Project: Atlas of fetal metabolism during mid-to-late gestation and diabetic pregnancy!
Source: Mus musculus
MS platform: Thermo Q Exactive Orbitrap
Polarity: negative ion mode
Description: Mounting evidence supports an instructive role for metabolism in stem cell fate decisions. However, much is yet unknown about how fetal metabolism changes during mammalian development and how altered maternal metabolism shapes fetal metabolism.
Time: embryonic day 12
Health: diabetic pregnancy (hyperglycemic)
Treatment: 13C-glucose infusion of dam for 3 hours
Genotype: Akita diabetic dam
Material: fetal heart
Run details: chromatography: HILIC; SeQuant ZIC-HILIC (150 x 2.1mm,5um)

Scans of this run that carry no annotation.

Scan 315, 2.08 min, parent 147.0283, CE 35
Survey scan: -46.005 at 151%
TALL, over 50%: 87.0071,147.0278 | MEDIUM, 15 to 50%: 70.0283,85.0280,91.9679

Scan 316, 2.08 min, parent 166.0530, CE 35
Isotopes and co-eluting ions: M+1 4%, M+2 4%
TALL, over 50%: 81.0330,81.9516 | MEDIUM, 15 to 50%: 71.0122,125.0228,153.0044 | SHORT, up to 15%: 54.9442,82.9591,125.0590,125.0952

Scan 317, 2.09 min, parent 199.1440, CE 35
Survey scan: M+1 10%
TALL, over 50%: 181.1333 | SHORT, up to 15%: 128.9953,182.1363

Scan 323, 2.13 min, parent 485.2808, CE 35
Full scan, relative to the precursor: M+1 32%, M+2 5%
TALL, over 50%: 485.2808 | SHORT, up to 15%: 53.9185,53.9214

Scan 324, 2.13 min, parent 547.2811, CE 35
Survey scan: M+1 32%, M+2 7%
TALL, over 50%: 485.2808 | SHORT, up to 15%: 53.9214

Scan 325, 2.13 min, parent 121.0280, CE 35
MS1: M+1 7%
TALL, over 50%: 121.0280 | SHORT, up to 15%: 89.9273,93.0331,108.0201

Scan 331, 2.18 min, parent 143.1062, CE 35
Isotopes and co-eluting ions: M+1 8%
TALL, over 50%: 143.1062 | SHORT, up to 15%: 59.0122,73.0278,74.0230,78.9986,83.0486,99.0436,99.0800,99.9245,125.0590,126.0913

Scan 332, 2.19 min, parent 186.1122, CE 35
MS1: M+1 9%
TALL, over 50%: 125.0957,186.1122 | SHORT, up to 15%: 97.0643,142.1219,168.1212

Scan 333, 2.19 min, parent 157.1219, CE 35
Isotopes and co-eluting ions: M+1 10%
TALL, over 50%: 157.1220 | SHORT, up to 15%: 57.0332,58.0285,59.0124,74.0232,82.9060,85.0640,90.9699,97.0641,111.0799,113.0593,113.0956,116.0705,139.0750,140.1068

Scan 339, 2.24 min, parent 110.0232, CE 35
TALL, over 50%: 62.0434,63.5968,65.2742,66.1756,67.3035,67.3667,83.0486

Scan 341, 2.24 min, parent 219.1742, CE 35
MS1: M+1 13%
TALL, over 50%: 219.1745 | SHORT, up to 15%: 219.0927,219.1282,219.2097,219.2687

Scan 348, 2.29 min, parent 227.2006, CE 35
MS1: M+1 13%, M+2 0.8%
TALL, over 50%: 227.2008 | SHORT, up to 15%: 209.1650

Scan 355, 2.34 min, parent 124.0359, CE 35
TALL, over 50%: 81.0330 | MEDIUM, 15 to 50%: 53.4721,53.6707,56.9789,66.5114,91.2437

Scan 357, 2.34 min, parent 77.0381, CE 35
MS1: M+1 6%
TALL, over 50%: 51.0585,54.4999,75.3184

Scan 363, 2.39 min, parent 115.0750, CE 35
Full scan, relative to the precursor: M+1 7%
TALL, over 50%: 115.0750 | MEDIUM, 15 to 50%: 71.0123 | SHORT, up to 15%: 59.0124,68.9942,71.0488,98.0233

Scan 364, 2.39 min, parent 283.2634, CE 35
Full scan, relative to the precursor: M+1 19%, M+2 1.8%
TALL, over 50%: 283.2635 | SHORT, up to 15%: 283.1311,283.1982,283.3138

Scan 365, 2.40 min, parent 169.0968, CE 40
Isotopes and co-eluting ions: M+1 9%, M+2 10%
TALL, over 50%: 169.0969 | MEDIUM, 15 to 50%: 81.0330 | SHORT, up to 15%: 56.8922,57.0329,65.9970,68.0127,71.0124,82.0282,108.0800,125.0232,125.0343,125.0599,125.0959,126.0911,142.1223,152.1070,153.0904

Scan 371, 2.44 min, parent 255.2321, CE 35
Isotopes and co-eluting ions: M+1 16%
TALL, over 50%: 255.2320 | SHORT, up to 15%: 255.1245

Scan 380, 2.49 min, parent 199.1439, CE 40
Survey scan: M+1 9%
TALL, over 50%: 181.1332 | MEDIUM, 15 to 50%: 128.9954 | SHORT, up to 15%: 58.9925,68.9942,146.9861,182.1367

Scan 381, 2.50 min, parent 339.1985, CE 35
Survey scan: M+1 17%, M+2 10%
TALL, over 50%: 339.1988 | SHORT, up to 15%: 50.9478,120.0975,183.0108

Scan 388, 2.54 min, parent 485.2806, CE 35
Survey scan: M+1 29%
TALL, over 50%: 485.2811 | SHORT, up to 15%: 53.9186,53.9215,469.2525

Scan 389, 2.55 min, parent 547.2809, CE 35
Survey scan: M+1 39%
TALL, over 50%: 485.2811 | SHORT, up to 15%: 53.9215

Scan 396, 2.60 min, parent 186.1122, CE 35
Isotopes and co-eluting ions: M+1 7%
TALL, over 50%: 125.0957,186.1123 | SHORT, up to 15%: 97.0641,126.0990,142.1226,168.1017

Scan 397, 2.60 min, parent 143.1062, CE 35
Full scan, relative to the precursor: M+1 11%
TALL, over 50%: 143.1062 | SHORT, up to 15%: 59.0124,71.0486,73.0278,74.0233,78.9984,83.0487,85.0279,97.0644,99.0434,99.0802,99.9243,100.0753

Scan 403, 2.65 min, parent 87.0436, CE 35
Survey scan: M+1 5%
TALL, over 50%: 87.0437 | SHORT, up to 15%: 87.0075,87.0224,87.0676

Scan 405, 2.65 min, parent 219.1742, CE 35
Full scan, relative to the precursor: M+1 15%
TALL, over 50%: 219.1745 | SHORT, up to 15%: 219.0901,219.2102,219.2512

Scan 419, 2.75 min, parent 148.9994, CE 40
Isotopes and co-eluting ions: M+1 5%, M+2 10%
TALL, over 50%: 78.9575,148.9995 | SHORT, up to 15%: 96.9682

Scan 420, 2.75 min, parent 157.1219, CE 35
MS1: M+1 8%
TALL, over 50%: 157.1220 | SHORT, up to 15%: 63.0680,85.0287,90.9698,113.0594,114.0544,116.0706,129.0544,140.9296

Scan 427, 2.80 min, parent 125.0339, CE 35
TALL, over 50%: 96.9586,125.0343 | MEDIUM, 15 to 50%: 81.0330

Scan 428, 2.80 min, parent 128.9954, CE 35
TALL, over 50%: 99.0068 | MEDIUM, 15 to 50%: 51.9437,54.8967,59.0121,68.9969,71.0122,84.8726,87.0438,108.9960,110.1479

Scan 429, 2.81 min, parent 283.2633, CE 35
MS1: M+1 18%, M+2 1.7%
TALL, over 50%: 283.2634 | SHORT, up to 15%: 283.1390

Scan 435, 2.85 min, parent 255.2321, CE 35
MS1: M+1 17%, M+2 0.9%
TALL, over 50%: 255.2320 | SHORT, up to 15%: 255.1323,255.1877,255.2900

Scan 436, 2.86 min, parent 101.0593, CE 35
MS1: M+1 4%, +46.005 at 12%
TALL, over 50%: 57.0332 | MEDIUM, 15 to 50%: 59.0124,60.0076 | SHORT, up to 15%: 59.0235,59.0488,85.0280

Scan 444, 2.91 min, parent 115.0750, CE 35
TALL, over 50%: 71.0124,115.0750 | MEDIUM, 15 to 50%: 71.0488 | SHORT, up to 15%: 68.9942,69.0330,72.0158,97.0281,110.0273

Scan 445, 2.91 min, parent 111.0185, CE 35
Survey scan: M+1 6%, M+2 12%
TALL, over 50%: 111.0186 | MEDIUM, 15 to 50%: 67.0174 | SHORT, up to 15%: 68.0127,71.0121,78.0727,80.9942,83.0488

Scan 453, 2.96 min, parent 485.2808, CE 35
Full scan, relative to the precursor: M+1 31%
TALL, over 50%: 485.2811 | SHORT, up to 15%: 53.9185,53.9215,469.2491

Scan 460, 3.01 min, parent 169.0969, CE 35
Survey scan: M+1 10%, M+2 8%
TALL, over 50%: 169.0969 | SHORT, up to 15%: 50.9338,68.0131,68.9292,71.0123,82.0283,96.9585,113.1350,125.0956,142.1217,150.9872

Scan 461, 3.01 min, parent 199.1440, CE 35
TALL, over 50%: 128.9954,181.1334 | MEDIUM, 15 to 50%: 58.9925,68.9943 | SHORT, up to 15%: 97.9993,111.0802,146.9861,155.0697,155.1066,182.1364

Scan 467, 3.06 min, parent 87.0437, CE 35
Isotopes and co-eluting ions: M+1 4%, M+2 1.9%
TALL, over 50%: 87.0437 | SHORT, up to 15%: 62.0543

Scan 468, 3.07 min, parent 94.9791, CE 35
TALL, over 50%: 76.9685,94.9791

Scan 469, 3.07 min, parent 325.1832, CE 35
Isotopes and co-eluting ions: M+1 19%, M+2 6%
TALL, over 50%: 325.1835 | SHORT, up to 15%: 78.0331,90.8934,114.0546,124.0058,166.0534,183.0107,212.1078,223.0385,303.3442,306.1790

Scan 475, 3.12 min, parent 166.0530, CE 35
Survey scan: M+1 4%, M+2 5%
TALL, over 50%: 81.9516 | MEDIUM, 15 to 50%: 81.9597,96.0436,124.0746,150.9869 | SHORT, up to 15%: 68.9943,125.0583,125.0954,153.0050

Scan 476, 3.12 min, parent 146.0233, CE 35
TALL, over 50%: 59.0126,63.5688,78.2394,80.2364,85.0281,87.0077,91.2414 | MEDIUM, 15 to 50%: 54.2669,62.6084,78.8404,84.4153

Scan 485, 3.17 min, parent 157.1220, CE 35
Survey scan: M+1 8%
TALL, over 50%: 157.1221 | SHORT, up to 15%: 59.0124,74.9475,86.0595,90.9700,112.0386,113.0594

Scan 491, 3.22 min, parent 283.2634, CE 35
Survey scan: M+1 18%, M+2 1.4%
TALL, over 50%: 283.2635 | SHORT, up to 15%: 283.1389,283.2116,283.3307

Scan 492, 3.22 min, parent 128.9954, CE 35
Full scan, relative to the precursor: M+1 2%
TALL, over 50%: 58.9924,68.9942,128.9953 | MEDIUM, 15 to 50%: 85.0281,88.0389 | SHORT, up to 15%: 57.0329,58.9413,83.0484,85.0642,86.0232,101.0707,111.0437

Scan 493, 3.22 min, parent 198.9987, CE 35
TALL, over 50%: 128.9954 | MEDIUM, 15 to 50%: 58.9924,68.9943,146.9861,181.1333 | SHORT, up to 15%: 114.0547,115.0577,155.1061

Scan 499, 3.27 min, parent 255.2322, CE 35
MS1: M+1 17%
TALL, over 50%: 255.2320 | SHORT, up to 15%: 255.1191,255.2889

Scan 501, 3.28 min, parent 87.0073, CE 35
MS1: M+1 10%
TALL, over 50%: 87.0073 | SHORT, up to 15%: 59.0124,67.9792

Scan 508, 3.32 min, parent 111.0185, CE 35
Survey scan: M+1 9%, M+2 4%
TALL, over 50%: 111.0186 | SHORT, up to 15%: 67.0175

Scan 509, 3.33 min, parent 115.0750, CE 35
TALL, over 50%: 71.0124,115.0751 | MEDIUM, 15 to 50%: 71.0488 | SHORT, up to 15%: 59.0123,68.9943,97.0279

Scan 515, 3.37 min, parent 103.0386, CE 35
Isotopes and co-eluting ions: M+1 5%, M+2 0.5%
TALL, over 50%: 57.0331,103.0385 | SHORT, up to 15%: 59.0124,60.0077,85.0280,101.0229

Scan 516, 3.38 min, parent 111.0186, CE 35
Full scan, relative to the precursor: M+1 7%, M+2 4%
TALL, over 50%: 68.9943 | SHORT, up to 15%: 69.0332,91.4940,97.4889

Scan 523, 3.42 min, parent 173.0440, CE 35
TALL, over 50%: 154.9458 | MEDIUM, 15 to 50%: 59.0123,87.0070,111.0438,111.0798,129.0543,129.0905,155.9453 | SHORT, up to 15%: 53.9785,71.0121,98.9059,161.8844

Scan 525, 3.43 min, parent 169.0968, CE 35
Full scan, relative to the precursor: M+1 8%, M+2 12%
TALL, over 50%: 169.0969 | SHORT, up to 15%: 50.9435,71.0124,100.0390,111.0926,125.0594,125.0957,142.1221,150.9874

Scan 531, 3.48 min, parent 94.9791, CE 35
TALL, over 50%: 76.9685,94.9791

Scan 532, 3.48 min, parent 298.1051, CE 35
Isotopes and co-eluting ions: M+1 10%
TALL, over 50%: 180.0418,298.1052 | SHORT, up to 15%: 78.9577,130.0860

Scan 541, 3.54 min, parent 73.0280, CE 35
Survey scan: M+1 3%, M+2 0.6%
TALL, over 50%: 73.0280 | SHORT, up to 15%: 72.9916

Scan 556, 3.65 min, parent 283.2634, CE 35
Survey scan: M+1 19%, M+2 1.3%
TALL, over 50%: 283.2635 | SHORT, up to 15%: 166.0531

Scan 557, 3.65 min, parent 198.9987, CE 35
TALL, over 50%: 128.9954 | MEDIUM, 15 to 50%: 58.9924,68.9943,146.9859,181.1333 | SHORT, up to 15%: 114.0548,115.0577,124.0058,153.0042

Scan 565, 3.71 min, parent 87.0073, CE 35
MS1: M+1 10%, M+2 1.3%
TALL, over 50%: 87.0073 | SHORT, up to 15%: 59.0124,59.9839

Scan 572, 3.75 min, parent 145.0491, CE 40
TALL, over 50%: 59.0123 | MEDIUM, 15 to 50%: 57.0329,70.0283,85.0282,87.0073,120.0651,129.0544

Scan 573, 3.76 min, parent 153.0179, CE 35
TALL, over 50%: 67.0287,111.0187 | SHORT, up to 15%: 66.3383,74.3213,79.1208,79.5160,96.2198,120.8152,126.2055,146.7201

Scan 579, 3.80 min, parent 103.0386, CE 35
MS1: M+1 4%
TALL, over 50%: 59.0124 | MEDIUM, 15 to 50%: 103.0385 | SHORT, up to 15%: 57.0332,60.0075

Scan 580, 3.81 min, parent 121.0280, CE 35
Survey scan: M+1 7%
TALL, over 50%: 121.0280 | SHORT, up to 15%: 55.7812,93.0331,93.8186,108.0200

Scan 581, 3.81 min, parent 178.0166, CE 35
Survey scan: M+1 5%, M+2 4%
TALL, over 50%: 178.0165 | MEDIUM, 15 to 50%: 80.9636 | SHORT, up to 15%: 68.0127,70.0283,79.9558,94.9793,106.9793,114.0545,121.9904,133.9900,148.9997,150.0216

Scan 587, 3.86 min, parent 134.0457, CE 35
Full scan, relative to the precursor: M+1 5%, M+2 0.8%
TALL, over 50%: 134.0457 | SHORT, up to 15%: 80.9637,92.0238,107.0348

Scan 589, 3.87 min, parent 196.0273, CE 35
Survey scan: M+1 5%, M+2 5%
TALL, over 50%: 196.0273 | MEDIUM, 15 to 50%: 124.0059,152.0009 | SHORT, up to 15%: 79.9556,80.9636,80.9732,88.0390,106.9793,109.0392,153.0288

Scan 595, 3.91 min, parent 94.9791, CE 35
TALL, over 50%: 76.9685,94.9791 | SHORT, up to 15%: 62.9626

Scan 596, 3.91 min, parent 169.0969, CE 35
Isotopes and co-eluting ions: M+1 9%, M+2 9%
TALL, over 50%: 169.0969 | MEDIUM, 15 to 50%: 125.0959 | SHORT, up to 15%: 51.9335,66.0333,71.0123,82.0283,95.9347,96.1043,125.0338,132.0359,142.1227

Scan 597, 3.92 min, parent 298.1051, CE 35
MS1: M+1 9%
TALL, over 50%: 180.0418,298.1052 | SHORT, up to 15%: 112.1027,130.0862

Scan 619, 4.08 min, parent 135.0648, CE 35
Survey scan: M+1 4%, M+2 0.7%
TALL, over 50%: 87.0436 | MEDIUM, 15 to 50%: 85.0280 | SHORT, up to 15%: 55.0175,69.0331,71.0123,88.0469,109.9406,135.0646

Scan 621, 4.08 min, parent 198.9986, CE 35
TALL, over 50%: 128.9953 | MEDIUM, 15 to 50%: 58.9924,68.9943,146.9861 | SHORT, up to 15%: 96.9584,124.0056,153.0045,181.1334

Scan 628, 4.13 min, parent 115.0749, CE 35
TALL, over 50%: 71.0123,115.0750 | MEDIUM, 15 to 50%: 74.0232 | SHORT, up to 15%: 59.0125,68.9943,71.0489,71.8862,72.0439,98.0233
